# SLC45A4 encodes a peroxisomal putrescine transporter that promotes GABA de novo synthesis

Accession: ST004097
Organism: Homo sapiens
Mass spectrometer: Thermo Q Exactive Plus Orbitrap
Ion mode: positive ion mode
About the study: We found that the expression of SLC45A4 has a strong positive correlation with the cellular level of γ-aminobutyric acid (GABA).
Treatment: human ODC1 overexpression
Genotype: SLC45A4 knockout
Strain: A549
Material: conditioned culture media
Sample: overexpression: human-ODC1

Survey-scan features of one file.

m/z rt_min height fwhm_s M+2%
233.005 5.22 3.9e4 28 -
219.134 5.23 1.3e5 12 -
415.278 5.23 1.0e5 6 -
592.390 5.23 9.8e4 7 -
459.304 5.23 8.9e4 7 -
504.338 5.23 8.9e4 8 -
636.417 5.23 7.8e4 6 -
503.330 5.23 7.3e4 5 -
481.317 5.23 6.7e4 6 -
680.442 5.23 6.5e4 7 -
369.223 5.23 4.9e4 78 -
395.239 5.23 4.7e4 7 -
400.254 5.23 4.4e4 34 -
355.233 5.23 4.4e4 5 -
332.183 5.23 4.1e4 4 -
368.254 5.23 4.0e4 5 -
263.160 5.23 1.5e5 15 -
226.034 5.23 7.8e4 43 -
416.286 5.23 7.5e4 10 -
169.170 5.23 5.6e4 8 -
268.175 5.23 4.4e4 87 -
437.793 5.23 4.2e4 4 -
289.162 5.23 4.0e4 10 -
200.968 5.23 3.9e4 10 -
144.175 5.24 4.2e4 3 -
207.018 5.24 7.8e4 19 -
193.002 5.25 1.5e5 39 -
123.044 5.25 8.8e4 15 -
351.213 5.25 8.3e4 8 -
178.986 5.25 6.6e4 29 -
194.997 5.25 5.7e4 30 -
214.984 5.25 4.8e4 10 -
174.149 5.25 4.7e4 7 -
145.134 5.25 4.0e4 12 -
297.217 5.26 1.1e5 6 -
328.212 5.26 9.3e4 6 -
437.291 5.26 8.2e4 6 -
564.359 5.26 8.2e4 8 -
241.116 5.26 4.8e4 15 -
267.180 5.26 4.5e4 15 -
652.412 5.26 4.3e4 4 -
227.187 5.26 3.9e4 7 -
179.128 5.26 3.8e4 17 -
372.259 5.26 3.8e4 4 -
138.055 5.26 1.3e5 12 -
307.186 5.26 1.1e5 9 -
282.119 5.26 5.9e4 11 -
208.935 5.26 5.6e4 26 -
240.180 5.26 5.4e4 46 -
147.044 5.26 4.1e4 12 -
432.280 5.27 2.2e5 10 -
520.333 5.27 1.0e5 8 -
344.207 5.27 5.4e4 15 -
608.386 5.27 5.3e4 8 -
119.049 5.27 4.3e4 12 -
476.307 5.29 1.5e5 10 -
185.165 5.29 7.7e4 15 -
518.317 5.29 1.2e5 13 -
540.330 5.29 1.2e5 12 -
694.422 5.29 8.4e4 9 -
232.047 5.29 5.4e4 60 -
305.158 5.29 4.5e4 34 -
516.302 5.29 4.5e4 3 -
134.118 5.30 4.9e4 39 -
94.066 5.30 4.6e4 56 -
606.370 5.30 1.7e5 11 -
584.356 5.30 1.6e5 9 -
672.409 5.30 1.1e5 8 -
261.131 5.30 1.0e5 27 -
496.806 5.30 5.4e4 6 -
433.284 5.30 4.4e4 7 -
327.201 5.30 3.9e4 7 -
650.396 5.31 1.3e5 9 -
628.884 5.31 9.0e4 9 -
562.845 5.31 8.7e4 10 -
345.231 5.31 7.1e4 24 -
738.448 5.31 4.9e4 8 -
149.084 5.31 4.2e4 16 -
716.936 5.31 4.0e4 5 -
234.170 5.32 4.9e4 181 -
651.399 5.32 4.0e4 5 -
163.100 5.33 6.8e4 12 -
213.153 5.33 3.8e4 12 -
562.343 5.33 1.6e5 11 -
167.111 5.33 1.1e5 10 -
474.291 5.33 8.4e4 17 -
518.819 5.33 7.1e4 10 -
716.435 5.33 5.3e4 10 -
119.085 5.33 4.6e4 37 -
278.131 5.33 4.1e4 6 -
80.948 5.33 4.0e4 24 -
628.382 5.34 1.8e5 9 -
606.871 5.34 1.0e5 9 -
496.304 5.34 9.0e4 12 -
584.858 5.34 8.8e4 10 -
301.205 5.34 7.9e4 28 -
322.213 5.34 6.8e4 17 -
323.197 5.34 5.1e4 36 -
253.044 5.35 9.7e4 76 -
452.278 5.35 5.2e4 12 -
107.967 5.36 1.4e5 66 -
174.113 5.37 1.1e5 13 -
177.038 5.37 7.1e4 26 -
392.288 5.37 3.9e4 2 -
430.265 5.38 4.9e4 20 -
218.108 5.38 4.0e4 22 -
280.954 5.41 5.5e4 23 -
202.994 5.42 1.9e5 62 -
206.078 5.42 9.7e4 46 -
180.978 5.42 9.4e4 24 -
166.055 5.42 5.5e4 34 -
183.160 5.42 5.3e4 30 -
139.018 5.42 4.0e4 19 -
256.024 5.42 3.9e4 19 -
146.019 5.43 3.8e4 22 -
128.954 5.44 1.3e5 24 -
206.027 5.44 5.2e4 19 -
553.913 5.44 4.1e4 3 -
214.988 5.44 2.0e5 46 -
262.982 5.44 7.5e4 21 -
230.186 5.44 6.9e4 13 -
256.014 5.44 6.1e4 52 -
184.057 5.44 5.6e4 24 -
158.012 5.45 6.7e4 49 -
619.882 5.45 4.9e4 3 -
220.044 5.45 4.5e4 22 -
473.301 5.45 4.4e4 6 -
203.995 5.45 4.0e4 25 -
570.940 5.45 3.8e4 10 -
200.034 5.46 1.1e5 24 -
141.983 5.46 7.4e4 65 -
159.113 5.46 5.0e4 46 -
186.995 5.46 4.5e4 23 -
317.209 5.46 4.0e4 16 -
247.004 5.46 3.8e4 7 -
218.034 5.47 5.9e4 44 -
174.082 5.47 4.4e4 20 -
459.304 5.47 3.8e4 3 -
242.053 5.47 4.7e4 27 -
392.288 5.47 3.8e4 22 -
185.021 5.48 7.0e4 46 -
188.128 5.48 4.7e4 38 -
76.076 5.48 4.3e4 33 -
126.066 5.48 3.9e4 17 -
319.136 5.48 3.9e4 19 -
167.048 5.49 1.3e5 46 -
135.131 5.49 7.9e4 9 -
160.097 5.49 6.4e4 15 -
309.217 5.49 6.2e4 26 -
538.880 5.49 5.2e4 11 -
205.033 5.49 5.0e4 28 -
121.040 5.49 4.7e4 31 -
111.017 5.49 4.2e4 25 -
250.057 5.49 3.8e4 20 -
415.278 5.49 4.4e4 10 -
178.123 5.50 1.7e5 101 -
318.264 5.50 4.8e4 31 -
239.978 5.51 6.3e4 33 -
250.995 5.51 4.7e4 5 -
169.986 5.52 5.9e4 9 -
133.983 5.53 2.4e5 11 -
136.149 5.53 1.2e5 11 -
126.022 5.53 2.3e5 11 -
137.156 5.53 2.1e5 12 -
204.123 5.53 1.4e5 8 -
227.991 5.53 6.1e4 9 -
416.249 5.53 5.3e4 42 -
210.019 5.53 4.9e4 8 -
183.062 5.54 5.7e4 47 -
148.004 5.54 3.8e4 8 -
201.073 5.56 1.1e5 65 -
181.015 5.56 5.8e4 45 -
267.144 5.56 4.1e4 29 -
127.123 5.57 7.6e4 51 -
119.086 5.57 4.6e4 15 -
446.260 5.58 4.1e4 9 -
289.126 5.58 3.9e4 25 -
90.055 5.58 1.2e5 10 -
245.099 5.58 9.4e4 43 -
146.081 5.59 3.9e4 5 -
252.189 5.59 3.8e4 14 -
208.118 5.59 3.8e4 23 -
159.970 5.60 5.8e4 54 -
108.081 5.60 3.9e4 19 -
162.907 5.61 2.0e5 24 -
225.072 5.61 1.2e5 45 -
119.085 5.61 4.0e4 4 -
200.005 5.61 2.3e5 65 -
139.988 5.61 1.9e5 68 -
157.974 5.61 1.4e5 54 -
123.079 5.61 6.2e4 8 -
233.099 5.61 4.3e4 8 -
216.028 5.61 4.0e4 35 -
253.128 5.62 5.5e4 30 -
400.254 5.62 3.8e4 7 -
144.040 5.63 1.1e5 87 -
402.233 5.63 6.1e4 28 -
203.934 5.63 5.9e4 25 -
182.032 5.64 2.0e5 49 -
176.997 5.64 1.6e5 47 -
275.110 5.64 8.3e4 28 -
163.109 5.64 6.5e4 6 -
226.165 5.64 4.5e4 68 -
141.102 5.64 4.3e4 46 -
202.001 5.64 8.5e4 51 -
174.014 5.65 8.3e4 5 -
124.024 5.65 4.9e4 38 -
184.046 5.65 9.8e4 46 -
204.994 5.66 6.9e4 35 -
269.979 5.66 5.4e4 2 -
269.044 5.66 5.1e4 4 -
123.941 5.66 4.9e4 11 -
201.026 5.66 4.2e4 28 -
335.106 5.67 1.4e5 16 -
178.881 5.67 1.3e5 5 -
143.118 5.67 5.9e4 164 -
197.968 5.68 1.5e5 4 -
149.956 5.68 9.4e4 12 -
198.952 5.68 5.5e4 5 -
189.988 5.68 9.1e4 6 -
119.086 5.68 4.1e4 4 -
117.068 5.68 4.1e4 4 -
144.927 5.69 1.4e5 13 -
121.088 5.70 9.6e4 12 -
227.944 5.70 5.6e4 4 -
121.102 5.71 9.9e4 13 -
278.955 5.71 6.1e4 9 -
266.109 5.71 4.0e4 5 -
144.048 5.72 1.6e5 8 -
349.126 5.72 5.5e4 11 -
217.047 5.72 2.2e5 11 -
205.962 5.72 1.5e5 6 -
409.271 5.72 5.5e4 12 -
377.208 5.72 4.5e4 6 -
224.908 5.72 4.5e4 10 -
213.942 5.73 2.0e5 12 -
635.856 5.73 1.2e5 8 -
255.063 5.73 7.9e4 11 -
118.075 5.73 6.2e4 11 -
296.928 5.73 5.5e4 10 -
231.099 5.73 2.3e5 10 -
100.087 5.73 9.5e4 36 -
202.969 5.73 8.2e4 9 -
243.918 5.73 6.7e4 5 -
453.210 5.73 4.9e4 8 -
301.116 5.73 4.7e4 8 -
289.068 5.73 4.5e4 8 -
321.131 5.74 2.1e5 11 -
191.982 5.74 1.6e5 5 -
191.051 5.74 6.0e4 10 -
319.115 5.74 4.5e4 11 -
187.912 5.74 3.8e4 5 -
96.928 5.74 2.3e5 8 -
315.084 5.74 1.8e5 11 -
139.915 5.74 1.6e5 11 -
365.157 5.74 1.5e5 11 -
277.084 5.74 9.0e4 8 -
240.882 5.74 9.0e4 8 -
409.184 5.74 8.3e4 11 -
214.925 5.74 7.7e4 12 -
220.941 5.74 6.2e4 7 -
122.965 5.74 6.0e4 9 -
117.068 5.74 5.7e4 6 -
379.137 5.74 4.8e4 10 -
278.952 5.74 4.5e4 2 -
122.925 5.75 1.7e5 7 -
112.896 5.75 1.3e5 11 -
614.939 5.75 1.1e5 24 -
258.074 5.75 6.1e4 13 -
382.113 5.75 5.4e4 10 -
190.056 5.75 4.9e4 10 -
279.102 5.75 4.7e4 15 -
276.832 5.75 4.5e4 5 -
316.920 5.75 3.9e4 2 -
333.182 5.75 3.8e4 8 -
194.855 5.76 2.3e5 11 -
232.811 5.76 7.8e4 9 -
257.090 5.76 7.0e4 12 -
196.952 5.76 1.5e5 10 -
162.900 5.76 1.1e5 8 -
216.868 5.76 7.2e4 8 -
237.979 5.77 2.1e5 10 -
261.074 5.77 2.0e5 11 -
291.084 5.77 1.5e5 12 -
236.915 5.77 1.2e5 6 -
202.926 5.77 1.2e5 8 -
312.902 5.77 7.9e4 7 -
235.077 5.77 7.1e4 10 -
187.037 5.77 5.4e4 10 -
81.988 5.77 5.1e4 9 -
119.085 5.77 4.0e4 4 -
633.861 5.77 3.8e4 3 -
381.110 5.77 2.4e5 10 -
353.079 5.77 1.8e5 11 -
294.929 5.77 1.5e5 7 -
289.141 5.77 1.1e5 9 -
138.919 5.77 9.4e4 7 -
249.073 5.77 9.3e4 22 -
203.886 5.77 4.9e4 7 -
167.929 5.77 4.6e4 8 -
285.953 5.77 4.5e4 9 -
393.152 5.77 3.9e4 7 -
305.100 5.78 9.6e4 11 -
293.100 5.78 5.9e4 11 -
593.846 5.78 5.6e4 9 -
114.893 5.78 4.1e4 8 -
232.842 5.78 4.0e4 5 -
222.170 5.79 4.1e4 5 -
275.089 5.79 3.9e4 8 -
216.837 5.80 5.4e4 10 -
150.179 5.81 9.9e4 26 -
193.012 5.81 9.1e4 13 -
196.853 5.81 4.5e4 10 -
300.964 5.81 3.8e4 9 -
247.058 5.81 1.3e5 14 -
278.956 5.81 4.5e4 4 -
219.039 5.81 3.9e4 5 -
265.023 5.81 3.9e4 3 -
198.952 5.82 3.8e4 5 -
198.018 5.83 4.6e4 4 -
273.074 5.84 1.9e5 8 -
205.047 5.84 4.7e4 10 -
119.085 5.84 4.2e4 3 -
221.007 5.85 8.2e4 12 -
155.081 5.85 3.9e4 2 -
265.177 5.85 1.5e5 42 -
126.991 5.85 9.6e4 9 -
206.129 5.85 6.0e4 18 -
375.098 5.85 5.6e4 7 -
244.034 5.85 4.8e4 9 -
252.171 5.86 1.2e5 16 -
196.023 5.86 1.1e5 6 -
151.197 5.86 1.1e5 26 -
591.073 5.86 6.0e4 3 -
236.018 5.86 5.7e4 6 -
193.996 5.86 5.6e4 19 -
375.030 5.86 3.9e4 3 -
348.157 5.86 8.4e4 11 -
152.071 5.86 6.1e4 56 -
242.029 5.86 5.8e4 12 -
399.995 5.86 4.7e4 3 -
157.083 5.86 3.8e4 3 -
112.112 5.87 1.4e5 28 -
203.032 5.87 8.4e4 12 -
121.065 5.87 4.1e4 78 -
575.099 5.88 1.1e5 4 -
239.222 5.88 7.4e4 3 -
277.206 5.88 6.6e4 2 -
226.165 5.88 4.2e4 8 -
294.206 5.88 3.9e4 6 -
237.091 5.88 9.4e4 7 -
302.101 5.88 6.0e4 19 -
343.115 5.88 4.4e4 2 -
354.264 5.88 4.1e4 4 -
269.018 5.89 1.4e5 11 -
553.117 5.89 1.1e5 5 -
553.913 5.89 8.0e4 11 -
416.285 5.89 5.3e4 3 -
184.064 5.89 5.2e4 9 -
296.100 5.89 4.7e4 6 -
392.288 5.89 4.5e4 3 -
180.095 5.89 4.5e4 33 -
119.086 5.89 4.3e4 3 -
389.257 5.89 4.1e4 3 -
99.092 5.89 4.0e4 4 -
578.906 5.89 2.2e5 15 -
588.959 5.89 1.9e5 5 -
535.883 5.89 9.5e4 11 -
595.933 5.89 7.5e4 10 -
573.911 5.89 6.8e4 8 -
460.312 5.89 5.0e4 6 -
282.118 5.89 4.9e4 12 -
210.097 5.89 4.4e4 29 -
376.987 5.89 4.1e4 5 -
204.220 5.89 4.1e4 4 -
131.118 5.90 2.2e5 9 -
183.113 5.90 3.9e4 30 -
753.256 5.90 1.1e5 5 -
248.170 5.90 9.7e4 54 -
127.087 5.90 8.6e4 56 -
200.128 5.90 6.4e4 19 -
235.118 5.90 5.0e4 12 -
759.265 5.90 5.0e4 3 -
576.911 5.90 4.9e4 2 -
351.213 5.90 4.8e4 11 -
153.206 5.90 4.7e4 25 -
296.171 5.90 4.1e4 6 -
120.091 5.90 4.1e4 2 -
172.097 5.90 3.9e4 3 -
239.978 5.90 3.8e4 3 -
240.104 5.91 2.4e5 8 -
737.286 5.91 2.0e5 5 -
533.125 5.91 1.6e5 5 -
490.270 5.91 8.7e4 8 -
160.181 5.91 7.3e4 27 -
556.909 5.91 7.2e4 15 -
100.051 5.91 6.8e4 18 -
270.148 5.91 5.4e4 4 -
155.076 5.91 5.2e4 11 -
520.333 5.91 5.0e4 15 -
